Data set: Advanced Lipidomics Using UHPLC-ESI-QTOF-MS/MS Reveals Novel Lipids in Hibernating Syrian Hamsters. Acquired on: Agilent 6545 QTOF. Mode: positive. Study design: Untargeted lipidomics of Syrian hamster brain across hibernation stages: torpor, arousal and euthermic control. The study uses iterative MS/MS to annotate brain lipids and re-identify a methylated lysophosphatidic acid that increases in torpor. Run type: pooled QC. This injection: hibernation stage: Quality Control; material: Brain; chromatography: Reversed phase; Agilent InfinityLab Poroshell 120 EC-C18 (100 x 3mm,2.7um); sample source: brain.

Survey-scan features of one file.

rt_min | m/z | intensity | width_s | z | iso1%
15.46 | 337.179 | 7.5e2 | 160 | - | -
15.47 | 689.563 | 8.0e2 | 5 | - | -
15.47 | 1037.907 | 7.7e2 | 29 | 1 | 81
15.56 | 214.253 | 1.7e3 | 330 | - | -
15.56 | 268.300 | 8.8e2 | 274 | - | -
15.57 | 157.140 | 1.5e3 | 350 | - | -
15.59 | 907.843 | 3.0e3 | 19 | 1 | 64
15.59 | 159.000 | 1.3e3 | 336 | - | -
15.59 | 933.860 | 9.3e2 | 20 | 1 | 59
15.59 | 867.817 | 7.4e2 | 19 | - | -
15.61 | 213.009 | 8.0e3 | 344 | - | -
15.61 | 371.163 | 1.7e3 | 348 | - | -
15.61 | 594.982 | 7.4e2 | 275 | - | -
15.62 | 283.175 | 2.9e3 | 370 | - | -
15.62 | 336.311 | 8.2e2 | 227 | - | -
15.67 | 479.405 | 1.1e3 | 346 | - | -
15.69 | 363.311 | 1.0e3 | 299 | - | -
15.71 | 339.001 | 1.3e3 | 336 | - | -
15.71 | 381.340 | 7.5e2 | 61 | - | -
15.72 | 128.125 | 1.3e3 | 10 | - | -
15.74 | 976.972 | 8.5e2 | 10 | - | -
15.76 | 256.977 | 9.9e2 | 329 | - | -
15.77 | 295.011 | 2.3e3 | 330 | - | -
15.77 | 154.141 | 8.9e2 | 199 | - | -
15.77 | 599.461 | 8.1e2 | 276 | - | -
15.79 | 158.154 | 1.0e3 | 52 | - | -
15.84 | 784.980 | 1.0e3 | 308 | - | -
15.86 | 377.014 | 9.8e2 | 308 | - | -
15.87 | 377.330 | 1.5e3 | 424 | 1 | 31
15.91 | 399.356 | 9.7e2 | 280 | - | -
15.94 | 256.998 | 1.8e3 | 339 | - | -
15.97 | 947.874 | 3.1e3 | 11 | 1 | 59
15.97 | 244.955 | 1.1e3 | 334 | - | -
15.97 | 906.849 | 1.1e3 | 14 | - | -
16.01 | 880.832 | 6.0e3 | 9 | 1 | 63
16.01 | 901.762 | 2.9e3 | 9 | 1 | 65
16.01 | 885.788 | 2.7e3 | 10 | 1 | 70
16.02 | 100.112 | 1.6e3 | 332 | - | -
16.06 | 198.185 | 3.8e3 | 367 | - | -
16.06 | 450.341 | 8.1e2 | 326 | - | -
